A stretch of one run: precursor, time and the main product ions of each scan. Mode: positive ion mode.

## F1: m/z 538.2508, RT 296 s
m/z|интенсивность
123.077|174
143.026|139
174.040|122
227.928|128
339.018|105
343.008|139
351.211|131
408.950|122
502.238|183
503.230|134
507.511|131
520.244|218
521.249|165
538.253|999

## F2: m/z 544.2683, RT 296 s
m/z|интенсивность
218.885|97
451.488|180
453.940|85
456.002|75
482.128|69
498.491|293
499.491|85
507.496|357
517.496|68
519.000|95
526.259|113
527.278|75
531.710|78
544.269|999

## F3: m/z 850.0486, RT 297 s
m/z|интенсивность
201.972|82
209.952|93
225.142|72
299.926|91
339.951|93
471.451|76
563.965|143
578.751|74
594.326|95
675.975|117
676.008|87
716.076|95
807.999|999
810.003|221

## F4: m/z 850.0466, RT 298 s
m/z|интенсивность
136.071|71
245.937|73
299.937|82
319.926|69
409.854|71
449.861|86
449.955|75
493.977|76
668.318|71
807.998|999
808.977|149
810.025|71
850.036|91
850.051|98

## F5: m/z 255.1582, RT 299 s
m/z|интенсивность
80.947|80
100.068|70
117.956|70
139.079|87
149.133|132
167.144|95
175.148|85
195.139|999
196.140|129
211.028|92
213.918|62
216.024|85
229.959|84
255.161|625

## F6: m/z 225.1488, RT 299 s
m/z|интенсивность
84.957|74
114.954|84
123.078|72
126.068|93
137.097|91
142.918|81
144.996|72
168.984|79
193.006|79
195.976|77
200.992|105
210.991|86
215.026|93
225.149|999

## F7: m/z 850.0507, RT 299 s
m/z|интенсивность
110.067|172
195.115|91
246.918|202
315.993|91
320.919|149
409.978|93
445.018|114
539.105|121
675.971|132
807.995|999
809.013|260
809.982|95
842.570|144
850.054|128

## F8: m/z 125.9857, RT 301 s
m/z|интенсивность
84.960|999
98.020|175
102.969|218
107.082|101
110.978|151
115.006|120
115.028|120

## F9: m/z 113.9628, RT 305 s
m/z|интенсивность
90.951|142
95.046|101
97.061|119
113.962|999

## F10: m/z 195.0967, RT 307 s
m/z|интенсивность
81.032|294
105.067|322
108.053|240
116.925|185
132.073|233
137.094|417
152.976|212
158.900|253
164.105|301
170.938|294
171.052|288
177.093|274
188.961|247
195.097|999

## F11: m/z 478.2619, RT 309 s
m/z|интенсивность
126.022|109
135.122|101
147.127|83
189.122|105
190.128|157
201.127|87
296.888|103
301.816|97
335.260|97
415.094|109
419.088|139
452.841|91
460.256|87
478.259|999

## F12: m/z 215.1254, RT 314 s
m/z|интенсивность
98.103|156
105.055|999
123.079|167
128.986|163
137.131|186
143.087|148
151.977|152
163.113|160
172.954|125
187.089|129
193.114|140
196.002|144
207.061|175
210.048|125

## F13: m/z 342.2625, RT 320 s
m/z|интенсивность
80.946|66
85.028|543
97.066|70
123.115|115
124.919|63
139.111|71
177.089|61
194.908|71
232.924|70
240.231|570
241.232|175
283.185|141
311.968|73
342.265|999

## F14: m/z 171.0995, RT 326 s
m/z|интенсивность
88.070|183
101.061|71
120.992|132
122.875|122
128.984|188
142.076|198
147.036|228
147.074|213
149.948|177
152.115|284
153.076|188
153.130|122
171.098|999

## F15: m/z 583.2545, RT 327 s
m/z|интенсивность
89.055|73
191.117|76
225.101|99
227.109|87
238.111|71
239.113|87
297.128|445
298.128|215
299.150|71
389.190|71
449.199|70
464.221|79
496.236|74
583.257|999

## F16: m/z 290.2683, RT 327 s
m/z|интенсивность
143.093|120
155.143|104
184.973|113
187.014|150
209.032|92
222.019|110
228.222|138
229.923|101
242.252|236
243.252|129
249.017|86
271.034|138
272.261|138
290.270|999

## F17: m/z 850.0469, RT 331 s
m/z|интенсивность
245.079|61
255.917|58
265.006|63
276.963|60
320.913|66
400.137|61
430.273|74
494.291|155
545.281|69
586.106|61
653.296|72
669.174|72
808.003|999
829.513|102

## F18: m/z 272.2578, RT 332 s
m/z|интенсивность
79.048|58
118.084|43
195.093|42
212.229|43
223.158|46
225.146|49
238.014|41
244.119|46
254.109|41
254.146|46
254.249|999
255.254|147
256.257|70
272.261|766

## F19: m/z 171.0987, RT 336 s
m/z|интенсивность
110.973|63
111.078|78
123.003|61
130.058|57
139.016|92
140.075|90
146.991|69
147.940|46
149.940|118
150.004|46
152.948|132
167.951|65
169.107|42
171.100|999

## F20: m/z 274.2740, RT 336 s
m/z|интенсивность
102.091|90
117.093|113
157.970|97
194.193|90
212.239|81
214.098|129
214.975|85
217.237|94
233.039|85
233.153|97
242.032|87
248.961|97
255.134|90
274.275|999

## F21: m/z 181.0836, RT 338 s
m/z|интенсивность
105.068|196
112.954|156
121.094|120
141.960|201
146.040|241
156.139|130
159.934|120
159.966|115
164.943|110
181.082|999

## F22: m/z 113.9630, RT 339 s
m/z|интенсивность
90.947|72
100.942|114
113.963|999

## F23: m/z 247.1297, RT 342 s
m/z|интенсивность
82.025|223
119.086|705
124.089|999
127.952|268
162.918|366
163.977|232
184.935|366
187.003|294
191.020|223
191.128|312
205.122|401
207.036|339
219.175|455
238.064|384

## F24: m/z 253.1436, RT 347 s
m/z|интенсивность
79.052|137
97.990|117
127.073|165
140.983|141
164.055|121
169.996|121
177.092|141
182.917|137
207.100|113
212.023|145
225.023|133
225.145|999
245.108|149
253.145|806

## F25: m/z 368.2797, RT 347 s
m/z|интенсивность
85.027|101
99.988|73
147.120|108
166.079|55
189.161|55
198.859|63
205.056|57
207.169|51
220.920|52
245.154|62
329.048|62
334.383|67
366.247|76
368.282|999

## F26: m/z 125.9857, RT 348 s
m/z|интенсивность
84.958|999
102.966|166
116.971|64

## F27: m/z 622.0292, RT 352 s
m/z|интенсивность
227.924|35
243.938|29
245.935|40
246.918|27
268.926|26
274.932|33
287.945|38
324.793|30
437.191|38
455.980|35
477.973|28
512.061|24
540.003|123
622.028|999

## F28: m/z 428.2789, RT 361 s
m/z|интенсивность
93.069|64
121.066|67
149.097|92
159.114|135
166.077|65
199.100|68
199.147|83
217.159|138
276.023|70
292.188|83
336.233|77
353.251|74
358.887|62
428.284|999

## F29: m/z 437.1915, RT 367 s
m/z|интенсивность
133.932|69
178.998|74
188.952|73
193.917|71
210.905|76
301.165|91
301.980|67
302.166|73
303.122|126
327.999|69
383.094|69
390.744|73
418.039|73
437.196|999

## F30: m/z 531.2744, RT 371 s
m/z|интенсивность
111.043|30
118.086|26
119.085|999
120.088|139
133.064|88
135.080|25
263.128|91
307.118|24
397.200|50
411.178|25
531.277|126

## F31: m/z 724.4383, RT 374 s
m/z|интенсивность
84.042|90
174.984|63
209.173|59
264.995|73
402.795|73
437.192|999
437.282|60
438.197|231
440.174|73
447.286|65
562.260|63
605.606|71
606.879|60
630.803|62

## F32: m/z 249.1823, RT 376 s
m/z|интенсивность
80.915|130
82.946|114
117.071|168
135.084|57
140.914|92
140.978|80
155.929|141
179.018|122
187.107|118
189.039|111
189.127|179
196.104|179
249.183|999

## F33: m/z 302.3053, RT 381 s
m/z|интенсивность
82.943|64
123.110|101
169.051|96
177.977|44
194.907|99
205.100|52
214.913|67
227.098|64
245.079|62
260.890|54
277.853|49
284.990|121
302.306|999

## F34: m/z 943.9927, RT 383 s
m/z|интенсивность
84.079|179
111.070|91
120.078|149
129.100|203
159.084|132
224.101|91
241.088|95
274.090|91
316.169|108
375.799|84
410.218|93
567.301|108
711.003|93
943.989|999

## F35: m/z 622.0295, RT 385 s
m/z|интенсивность
125.990|52
227.928|87
229.933|49
232.916|50
244.920|45
287.946|42
289.943|45
331.954|49
333.948|37
413.971|61
477.988|89
483.853|39
540.008|101
622.029|999

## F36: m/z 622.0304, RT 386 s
m/z|интенсивность
245.933|61
285.953|38
289.950|57
307.143|36
351.968|39
352.938|60
354.939|34
393.978|117
455.983|46
477.995|59
540.002|200
558.021|51
583.061|32
622.030|999

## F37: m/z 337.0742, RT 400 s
m/z|интенсивность
80.944|100
123.115|118
150.065|122
164.002|147
168.987|132
187.143|104
258.942|107
261.181|122
266.866|122
271.115|111
277.010|129
334.945|158
335.223|544
337.077|999

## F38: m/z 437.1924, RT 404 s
m/z|интенсивность
149.969|130
175.035|176
192.890|107
195.098|160
223.153|117
231.097|127
261.137|133
327.159|140
335.142|107
353.167|127
367.182|127
377.260|143
435.269|137
437.196|999

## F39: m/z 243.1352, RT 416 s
m/z|интенсивность
97.091|80
107.045|106
121.990|83
126.999|94
140.959|77
160.970|60
160.992|63
178.970|100
183.076|109
183.981|117
200.000|103
223.940|100
225.147|86
243.135|999

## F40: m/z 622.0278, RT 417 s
m/z|интенсивность
210.915|55
212.916|77
227.921|100
248.915|46
274.929|44
290.932|68
366.727|44
371.163|45
393.965|49
415.973|73
495.016|41
539.997|102
558.015|137
622.029|999

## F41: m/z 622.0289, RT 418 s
m/z|интенсивность
183.952|37
225.927|48
246.934|35
247.937|39
290.926|40
309.949|33
311.942|41
351.957|64
413.978|53
489.825|43
540.003|143
558.012|43
620.397|38
622.031|999

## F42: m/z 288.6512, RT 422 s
m/z|интенсивность
81.068|612
95.085|210
105.110|215
112.990|215
131.004|258
133.103|258
136.926|301
152.901|199
162.945|279
184.071|521
195.981|210
228.052|301
240.101|999
256.011|242

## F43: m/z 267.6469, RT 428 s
m/z|интенсивность
83.048|130
104.089|171
107.050|153
124.997|212
158.047|239
166.039|130
181.027|175
184.072|775
211.099|149
226.251|164
240.098|999
241.105|134
246.086|198
259.052|130

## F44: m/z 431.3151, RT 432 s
m/z|интенсивность
120.087|129
123.058|98
123.118|95
135.119|144
149.096|98
173.134|149
177.125|226
191.147|124
197.130|102
229.163|98
395.305|127
413.297|120
414.304|149
431.320|999

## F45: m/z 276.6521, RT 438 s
m/z|интенсивность
85.099|507
99.984|536
104.104|608
123.114|492
125.057|478
136.163|319
136.931|999
200.155|405
210.959|507
235.162|376
240.236|492
258.038|405
268.143|376
275.144|594

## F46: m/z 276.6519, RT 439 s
m/z|интенсивность
86.096|926
159.124|609
162.950|731
167.056|999
173.131|658
175.035|634
181.120|487
184.067|707
189.057|634
193.975|975
203.112|829
210.099|463
219.159|999
223.166|658

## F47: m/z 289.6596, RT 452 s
m/z|интенсивность
95.086|474
113.061|487
118.983|436
121.103|487
162.897|512
182.912|410
196.927|384
203.018|410
240.051|653
240.102|999
270.967|807
280.134|704
282.020|487
288.153|410

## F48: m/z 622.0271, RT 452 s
m/z|интенсивность
104.104|87
178.890|49
199.093|50
248.917|69
267.943|41
300.993|43
311.950|49
331.950|43
403.136|47
539.312|59
540.014|106
576.273|49
620.422|71
622.027|999

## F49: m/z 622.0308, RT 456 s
m/z|интенсивность
87.042|55
89.060|123
227.926|70
233.196|67
245.930|91
247.927|74
269.939|61
274.936|58
290.924|71
331.959|60
415.966|62
540.013|129
620.437|205
622.031|999

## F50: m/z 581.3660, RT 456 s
m/z|интенсивность
121.058|29
171.056|26
283.139|29
331.165|26
344.846|28
375.191|25
390.903|26
414.110|30
482.157|26
484.283|30
521.183|37
550.710|30
578.294|37
581.366|999

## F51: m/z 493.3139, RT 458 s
m/z|интенсивность
82.944|94
101.065|81
104.106|190
184.072|135
259.109|58
294.773|58
324.737|61
337.254|96
349.673|61
414.868|69
461.140|69
478.317|63
491.216|82
493.314|999

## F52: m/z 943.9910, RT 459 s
m/z|интенсивность
84.078|86
125.030|84
135.009|86
165.072|95
185.084|86
258.099|99
267.110|86
298.869|90
330.274|86
391.146|84
423.989|90
510.353|84
544.348|82
943.984|999

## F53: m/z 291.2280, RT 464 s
m/z|интенсивность
111.116|123
113.134|97
131.977|109
143.004|191
147.053|123
149.017|142
205.025|112
233.163|142
235.265|161
266.036|120
268.958|123
273.015|112
281.140|195
291.227|999

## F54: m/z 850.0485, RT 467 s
m/z|интенсивность
86.095|97
114.987|105
226.179|105
336.987|110
360.784|105
391.931|110
494.710|97
559.068|102
712.885|107
751.469|115
801.254|113
808.004|999
809.011|136
810.013|107

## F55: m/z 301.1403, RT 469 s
m/z|интенсивность
83.053|15
91.052|29
95.085|14
117.071|25
157.102|24
164.178|23
175.148|27
233.151|18
240.122|15
247.163|16
257.146|14
267.213|20
268.213|17
301.140|999

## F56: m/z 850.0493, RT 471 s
m/z|интенсивность
80.950|79
84.082|71
125.988|90
130.067|73
153.067|86
166.966|86
167.939|104
227.920|96
236.961|85
319.930|117
558.156|73
808.003|999
808.926|98
809.008|240

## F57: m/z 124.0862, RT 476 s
m/z|интенсивность
123.041|139
123.080|206
123.962|64
124.043|101
124.087|999

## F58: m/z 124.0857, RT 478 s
m/z|интенсивность
99.950|85
105.068|88
113.962|55
124.088|999

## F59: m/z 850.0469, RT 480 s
m/z|интенсивность
120.078|194
146.981|135
184.966|140
224.137|108
227.923|119
259.182|132
512.731|135
544.305|154
583.970|132
604.831|119
737.994|138
807.944|124
808.004|999
808.999|235

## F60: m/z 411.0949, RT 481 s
m/z|интенсивность
80.972|106
98.983|99
123.047|178
155.008|137
156.007|123
239.241|180
254.048|99
313.272|390
314.278|118
317.182|99
373.144|111
393.241|221
409.208|135
411.096|999

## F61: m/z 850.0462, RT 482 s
m/z|интенсивность
138.067|148
175.985|136
228.912|208
240.096|142
317.944|172
414.102|133
487.280|154
506.299|166
544.356|160
546.347|302
603.101|127
655.968|127
675.992|160
808.007|999

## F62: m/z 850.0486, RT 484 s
m/z|интенсивность
184.069|198
191.080|122
198.961|117
318.853|135
391.928|142
504.343|137
523.951|165
661.248|132
692.800|117
808.003|999
808.985|153
846.494|130
848.538|135
850.039|198

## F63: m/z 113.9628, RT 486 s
m/z|интенсивность
108.058|203
113.964|999

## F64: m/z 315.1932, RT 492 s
m/z|интенсивность
99.005|71
137.098|123
162.938|36
174.923|156
184.071|84
191.179|126
226.087|107
260.014|107
274.002|97
280.078|94
295.033|75
315.190|999

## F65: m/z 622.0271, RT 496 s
m/z|интенсивность
186.964|58
225.929|51
274.933|58
287.945|51
290.859|48
309.948|58
319.233|59
325.234|226
373.964|77
411.975|51
477.992|47
540.000|170
558.021|58
622.027|999

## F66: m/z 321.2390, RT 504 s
m/z|интенсивность
191.114|90
207.185|131
223.174|114
235.125|114
240.111|235
250.054|83
253.141|107
263.163|118
304.020|66
313.161|93
319.069|107
319.145|304
319.229|62
321.243|999

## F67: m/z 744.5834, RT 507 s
m/z|интенсивность
86.095|96
118.995|43
124.999|60
154.103|38
184.073|999
352.061|44
489.173|35
602.541|35
672.813|37
703.362|45
725.582|48
741.508|38
742.576|55
744.588|274

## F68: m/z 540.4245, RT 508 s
m/z|интенсивность
123.112|144
184.074|212
224.100|123
283.265|539
340.321|918
341.320|141
357.253|135
420.874|132
424.476|138
424.765|138
478.327|135
507.501|356
537.351|191
540.430|999

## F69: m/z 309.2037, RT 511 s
m/z|интенсивность
140.918|68
153.201|68
163.146|109
208.862|90
212.827|104
221.153|65
231.000|61
258.868|61
267.185|90
274.102|80
278.195|121
288.954|78
307.187|65
309.206|999

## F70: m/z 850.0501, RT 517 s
m/z|интенсивность
86.097|107
104.108|66
184.075|251
203.112|79
297.928|66
337.931|62
451.969|72
452.943|64
497.863|80
694.070|64
808.004|999
808.110|69
809.009|310
850.055|233

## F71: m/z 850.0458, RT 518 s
m/z|интенсивность
184.073|371
286.987|104
317.950|131
324.936|102
347.261|138
410.936|145
465.275|119
478.330|107
480.885|158
543.984|116
675.985|112
760.968|145
807.999|999
850.047|216

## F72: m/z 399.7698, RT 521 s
m/z|интенсивность
109.102|317
184.074|555
185.051|349
206.127|404
291.027|301
313.198|349
321.215|516
322.212|484
331.218|357
335.185|436
339.219|928
357.224|999
358.237|951
389.253|341

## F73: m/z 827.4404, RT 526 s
m/z|интенсивность
86.097|60
107.083|40
125.001|41
184.072|426
185.075|98
227.104|41
365.189|132
366.294|41
425.216|999
425.498|54
426.221|297
623.512|51
645.485|44
646.486|46

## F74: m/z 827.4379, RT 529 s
m/z|интенсивность
129.105|115
146.982|328
163.015|115
164.994|86
184.072|999
342.305|82
425.163|87
425.209|269
426.223|95
427.302|113
625.197|78
645.468|149
773.532|82
824.547|102

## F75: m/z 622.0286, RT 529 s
m/z|интенсивность
208.960|40
227.924|50
228.910|69
246.918|44
247.932|42
250.909|41
270.193|45
351.952|44
413.967|46
414.773|44
539.297|44
539.996|138
619.435|134
622.028|999

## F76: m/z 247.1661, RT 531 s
m/z|интенсивность
80.948|88
83.061|78
110.926|131
120.965|81
124.087|999
143.998|88
176.120|97
191.033|112
194.126|86
203.136|97
213.147|100
221.157|183
222.147|83
247.166|255

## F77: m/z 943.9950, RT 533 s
m/z|интенсивность
137.077|108
155.082|131
240.025|111
270.106|134
462.235|115
521.350|131
605.574|124
648.488|134
667.441|121
886.512|111
887.987|118
902.495|128
941.490|138
943.987|999

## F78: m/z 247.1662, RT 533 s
m/z|интенсивность
115.075|132
124.085|999
125.084|302
145.102|132
147.178|127
148.087|151
161.136|94
187.003|94
189.114|231
204.013|179
212.143|212
221.148|236
229.101|132

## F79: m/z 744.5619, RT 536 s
m/z|интенсивность
86.096|30
104.106|33
124.997|82
184.073|999
185.076|65
742.583|39

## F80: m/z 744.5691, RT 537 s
m/z|интенсивность
125.000|86
184.073|999
185.078|58
186.074|26
386.719|22
446.728|23
605.554|23
689.826|24
742.581|40
744.561|345

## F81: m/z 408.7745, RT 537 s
m/z|интенсивность
80.982|153
146.998|153
167.030|213
184.071|999
240.997|153
264.264|319
337.218|208
341.185|183
344.766|234
354.204|302
360.905|204
371.910|225
380.273|310
387.290|170

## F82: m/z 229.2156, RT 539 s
m/z|интенсивность
79.052|121
83.048|100
83.086|171
97.103|128
100.132|135
103.076|263
119.973|121
129.098|121
131.109|124
133.068|135
159.136|142
186.958|139
214.111|124
229.218|999

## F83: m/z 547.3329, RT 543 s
m/z|интенсивность
263.046|514
264.050|58
319.108|379
320.114|75
375.172|999
376.173|228
393.186|53
431.237|325
432.240|89
487.298|812
488.301|296
489.303|46
509.282|167
510.280|52

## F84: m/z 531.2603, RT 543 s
m/z|интенсивность
95.084|24
199.992|23
263.045|108
264.050|34
282.939|26
319.110|120
375.169|211
376.178|51
395.483|25
431.232|66
487.297|136
488.296|51
515.222|29
531.262|999

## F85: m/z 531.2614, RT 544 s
m/z|интенсивность
180.034|53
263.043|77
270.055|63
319.106|77
375.174|300
392.004|45
393.139|48
431.233|57
476.293|53
478.330|64
487.297|261
488.301|133
491.264|46
531.261|999

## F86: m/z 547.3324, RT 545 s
m/z|интенсивность
263.046|548
264.050|82
319.109|496
320.111|82
375.172|999
376.177|284
377.174|48
431.233|374
432.242|84
487.299|943
488.300|334
489.306|79
509.277|242
510.288|62

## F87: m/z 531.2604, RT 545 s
m/z|интенсивность
190.849|56
197.151|53
319.113|108
320.110|103
375.171|96
376.169|92
386.169|58
412.003|42
431.244|101
472.808|53
487.299|223
488.303|132
489.313|85
531.262|999

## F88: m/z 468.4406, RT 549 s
m/z|интенсивность
85.085|56
137.132|174
140.066|52
151.022|62
256.082|54
256.899|56
311.297|219
313.215|54
328.325|59
368.352|182
420.868|55
422.380|58
465.221|79
468.443|999

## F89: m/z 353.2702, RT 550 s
m/z|интенсивность
82.067|69
95.016|153
133.069|75
139.154|96
147.082|149
175.020|73
184.073|182
262.249|75
264.264|142
265.274|121
331.192|94
331.304|119
351.275|113
353.267|999

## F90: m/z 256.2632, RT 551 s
m/z|интенсивность
85.099|84
103.073|103
119.017|86
125.096|97
149.014|93
160.978|162
166.984|152
187.988|150
190.003|285
191.996|249
208.011|141
212.137|99
240.240|103
256.264|999

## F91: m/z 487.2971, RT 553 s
m/z|интенсивность
131.049|63
147.082|80
263.046|810
264.053|119
295.192|72
300.250|79
319.109|556
375.172|999
376.174|278
431.236|828
432.235|195
433.244|77
485.114|875
487.299|695

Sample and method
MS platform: maXis 4G
This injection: run type: blank
Project: Nobel twin study blood plasma
